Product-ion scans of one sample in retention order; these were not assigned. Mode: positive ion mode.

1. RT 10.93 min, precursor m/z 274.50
strong (>30%): 149.024
medium (5-30%): 150.026 205.088 263.030
weak (<5%): 121.030 184.047 229.141 255.105 265.031 271.168

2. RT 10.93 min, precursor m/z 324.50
strong (>30%): 215.119
medium (5-30%): 187.121 216.121 241.103 255.114 269.129 301.120 301.151 315.135 316.141

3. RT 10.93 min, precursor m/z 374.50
strong (>30%): 149.023 266.997 354.076 355.073 356.075 371.104 372.106
medium (5-30%): 351.932 357.073 371.243

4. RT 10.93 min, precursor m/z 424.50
strong (>30%): 112.892 185.114 221.079 296.105 297.141 402.295 407.177 414.297 415.300 416.083

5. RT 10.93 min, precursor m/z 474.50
strong (>30%): 341.015 345.143 369.117 429.090 445.115 446.122 447.114 461.181
medium (5-30%): 342.012 460.239

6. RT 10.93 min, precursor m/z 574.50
strong (>30%): 391.154 567.187
medium (5-30%): 375.186 551.217 552.513 559.468 561.489 564.348 568.198 569.184

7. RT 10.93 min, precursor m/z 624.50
strong (>30%): 414.300 415.303 432.311 610.188
medium (5-30%): 355.069 433.314 450.316 611.183 612.181 619.244

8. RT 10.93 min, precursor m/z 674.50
strong (>30%): 430.291 649.246 650.253 664.312 665.315 666.304
medium (5-30%): 448.298 488.289 651.259 669.307

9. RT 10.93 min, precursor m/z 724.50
strong (>30%): 687.210 719.234
medium (5-30%): 688.214 689.196 702.275 703.259 704.262 718.261 720.244 721.245

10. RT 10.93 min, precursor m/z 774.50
strong (>30%): 751.502 752.250 752.460 758.227 760.211 761.413 767.448 769.343 771.330 772.400

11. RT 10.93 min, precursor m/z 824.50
strong (>30%): 549.479 551.507 801.388 805.422 812.503 813.329 816.438 817.433 819.432 820.490

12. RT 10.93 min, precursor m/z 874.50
strong (>30%): 728.429 854.471 855.523 856.420 858.468 861.475 862.338 862.468 863.486 869.424

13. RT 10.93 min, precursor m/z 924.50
strong (>30%): 905.354 905.475 906.362 906.504 909.374 911.364 912.564 919.483 920.521 921.476

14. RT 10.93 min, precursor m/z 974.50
strong (>30%): 950.504 956.563 959.488 960.767 963.519 965.351 965.510 967.505 968.495 972.587

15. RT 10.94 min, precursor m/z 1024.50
strong (>30%): 1002.932 1003.525 1009.334 1016.624 1017.624 1018.515 1019.498 1020.386 1021.529 1022.959

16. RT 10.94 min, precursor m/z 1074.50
strong (>30%): 1051.520 1053.567 1060.548 1060.655 1061.423 1061.611 1062.694 1065.574 1066.417 1067.606

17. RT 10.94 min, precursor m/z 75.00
strong (>30%): 59.048
medium (5-30%): 53.001 53.039 58.068 61.029
weak (<5%): 51.026 56.050 69.043 70.067 73.064

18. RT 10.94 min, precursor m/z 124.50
strong (>30%): 58.064 59.047 65.038 77.038 93.062 113.060 118.085 121.025
medium (5-30%): 59.070 72.080

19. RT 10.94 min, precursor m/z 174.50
strong (>30%): 105.068 116.065 129.071 135.041 135.099 149.022 159.065 162.111 163.036 163.079

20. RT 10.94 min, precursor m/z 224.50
strong (>30%): 149.023 203.062 205.157
medium (5-30%): 125.014 151.113 159.066 177.127 197.114 220.180 222.117

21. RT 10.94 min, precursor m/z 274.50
strong (>30%): 149.024 263.031
medium (5-30%): 150.029 205.086
weak (<5%): 57.071 175.114 200.040 255.112 258.105 265.023

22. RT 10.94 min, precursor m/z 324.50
strong (>30%): 215.117
medium (5-30%): 187.120 216.118 255.112 269.126 270.131 283.107 287.133 301.119 315.133

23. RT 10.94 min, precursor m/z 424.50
strong (>30%): 403.301 411.185 414.299 415.296 416.063
medium (5-30%): 112.895 133.085 185.049 341.025 402.297

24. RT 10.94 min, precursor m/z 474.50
strong (>30%): 147.064 341.013 345.147 429.088 430.088 430.288 445.118 446.118 447.116 460.243

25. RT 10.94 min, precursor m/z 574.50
strong (>30%): 375.176 391.151 551.206 567.184
medium (5-30%): 392.153 559.467 563.432 568.184 569.179 569.295

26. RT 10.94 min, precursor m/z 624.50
strong (>30%): 414.299 415.301 432.307 610.178
medium (5-30%): 339.272 355.068 450.318 611.181 612.179 617.455

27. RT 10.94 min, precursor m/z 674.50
strong (>30%): 649.253 664.315 665.317
medium (5-30%): 488.291 642.356 650.254 653.335 666.324 667.314 669.312

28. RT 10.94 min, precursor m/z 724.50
strong (>30%): 687.209 703.265 719.228 720.236
medium (5-30%): 671.242 688.202 689.223 702.259 704.265 712.407

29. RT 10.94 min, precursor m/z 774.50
strong (>30%): 751.442 752.250 752.460 753.366 758.219 760.217 760.385 764.120 764.458 766.160

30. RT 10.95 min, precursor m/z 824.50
strong (>30%): 627.143 803.414 804.457 806.447 808.443 810.441 812.396 812.523 816.248 817.448

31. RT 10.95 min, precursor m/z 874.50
strong (>30%): 577.510 852.321 854.468 859.419 861.488 863.760 864.535 865.246 869.377 870.583

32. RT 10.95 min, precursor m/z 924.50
strong (>30%): 903.414 905.556 907.420 914.541 915.397 918.181 918.638 919.510 921.479 921.997

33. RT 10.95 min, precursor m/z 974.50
strong (>30%): 890.328 951.581 960.630 961.695 963.512 964.508 965.501 966.522 967.532 969.433

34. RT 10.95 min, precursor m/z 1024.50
strong (>30%): 1002.541 1005.493 1007.510 1008.501 1009.575 1016.630 1019.615 1021.517 1021.582 1022.596

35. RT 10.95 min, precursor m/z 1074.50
strong (>30%): 1053.536 1053.609 1054.581 1060.655 1065.632 1066.590 1067.272 1067.557 1070.219 1071.942

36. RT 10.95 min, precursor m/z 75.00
strong (>30%): 59.048
medium (5-30%): 53.001 53.037 54.005 56.969 61.026 69.043 70.062
weak (<5%): 51.021 60.057

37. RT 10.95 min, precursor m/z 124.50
strong (>30%): 58.063 59.048 118.085 121.026
medium (5-30%): 59.070 65.037 73.063 77.036 91.051 116.067

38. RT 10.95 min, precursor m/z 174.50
strong (>30%): 55.055 107.085 120.081 133.065 135.045 149.025 162.111 163.040 165.070 170.096

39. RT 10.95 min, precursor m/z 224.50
strong (>30%): 149.024 203.061 205.159 220.183
medium (5-30%): 125.016 145.103 159.063 201.146 206.161 219.177

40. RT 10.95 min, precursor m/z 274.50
strong (>30%): 149.023
medium (5-30%): 150.025 263.029
weak (<5%): 121.029 134.046 201.047 205.084 264.035 267.150 270.277

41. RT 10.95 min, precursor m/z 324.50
strong (>30%): 215.117
medium (5-30%): 187.123 216.120 241.100 255.111 269.129 301.117 301.147 310.197 315.132

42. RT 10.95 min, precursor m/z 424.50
strong (>30%): 414.299
medium (5-30%): 149.022 168.060 221.087 299.139 342.022 347.152 407.191 412.295 416.079

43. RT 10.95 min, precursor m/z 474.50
strong (>30%): 341.020 429.093 430.096 445.123 446.122 460.252 470.232
medium (5-30%): 147.064 369.123 459.178

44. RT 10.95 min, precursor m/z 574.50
strong (>30%): 375.179 391.151 567.189 568.194
medium (5-30%): 392.162 551.209 555.253 559.472 569.196 569.273

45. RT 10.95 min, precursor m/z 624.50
strong (>30%): 414.298 415.302 432.307 610.186
medium (5-30%): 355.065 450.316 611.191 612.179 619.230 619.488

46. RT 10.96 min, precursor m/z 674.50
strong (>30%): 649.255 664.312 665.311
medium (5-30%): 430.293 650.255 651.260 657.314 666.327 667.320 669.311

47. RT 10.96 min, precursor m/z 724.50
strong (>30%): 687.207 719.234 720.245
medium (5-30%): 625.146 627.132 671.241 703.261 704.266 713.320 720.403

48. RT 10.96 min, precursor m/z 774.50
strong (>30%): 738.419 757.183 757.351 758.226 758.424 759.219 761.236 761.416 766.143 766.413

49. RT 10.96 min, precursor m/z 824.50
strong (>30%): 355.068 801.418 804.333 804.429 809.334 812.527 815.965 817.444 818.466 821.509

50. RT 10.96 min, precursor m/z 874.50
strong (>30%): 853.319 853.417 856.563 856.954 859.315 862.454 863.464 865.399 869.415 872.434

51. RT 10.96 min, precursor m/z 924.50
strong (>30%): 901.573 903.459 905.464 907.429 912.198 914.546 917.470 918.879 921.556 922.602

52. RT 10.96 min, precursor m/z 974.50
strong (>30%): 951.520 954.378 955.565 959.580 960.132 960.420 963.370 963.645 965.525 966.559

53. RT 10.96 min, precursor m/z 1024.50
strong (>30%): 991.404 1005.329 1009.487 1009.554 1011.564 1014.094 1017.620 1019.370 1020.489 1021.540

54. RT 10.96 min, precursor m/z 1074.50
strong (>30%): 1044.641 1053.570 1054.382 1060.671 1061.627 1067.220 1067.545 1067.882 1069.559 1070.815

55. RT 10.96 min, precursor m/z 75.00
strong (>30%): 59.048
medium (5-30%): 53.001 61.039 69.042 72.080
weak (<5%): 56.048 57.056 60.078 70.068 73.066

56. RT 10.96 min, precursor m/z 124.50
strong (>30%): 58.064 59.048 118.085
medium (5-30%): 57.069 65.037 70.064 72.078 73.063 119.097 121.030

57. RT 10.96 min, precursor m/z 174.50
strong (>30%): 120.082 135.046 149.024 151.115 152.144 161.102 162.116 163.042
medium (5-30%): 158.158 170.093

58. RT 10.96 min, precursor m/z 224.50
strong (>30%): 149.022 159.067 203.061 205.158 220.183
medium (5-30%): 133.096 179.109 197.117 207.163 219.178

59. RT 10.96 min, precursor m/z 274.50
strong (>30%): 149.023
medium (5-30%): 121.027 150.026 263.028
weak (<5%): 57.069 200.038 205.085 237.079 259.210 263.113

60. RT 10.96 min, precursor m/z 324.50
strong (>30%): 215.117
medium (5-30%): 112.893 187.123 216.122 269.130 283.104 301.136 310.202 311.202 315.133

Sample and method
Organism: Homo sapiens
Acquired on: TripleTOF 5600+
Study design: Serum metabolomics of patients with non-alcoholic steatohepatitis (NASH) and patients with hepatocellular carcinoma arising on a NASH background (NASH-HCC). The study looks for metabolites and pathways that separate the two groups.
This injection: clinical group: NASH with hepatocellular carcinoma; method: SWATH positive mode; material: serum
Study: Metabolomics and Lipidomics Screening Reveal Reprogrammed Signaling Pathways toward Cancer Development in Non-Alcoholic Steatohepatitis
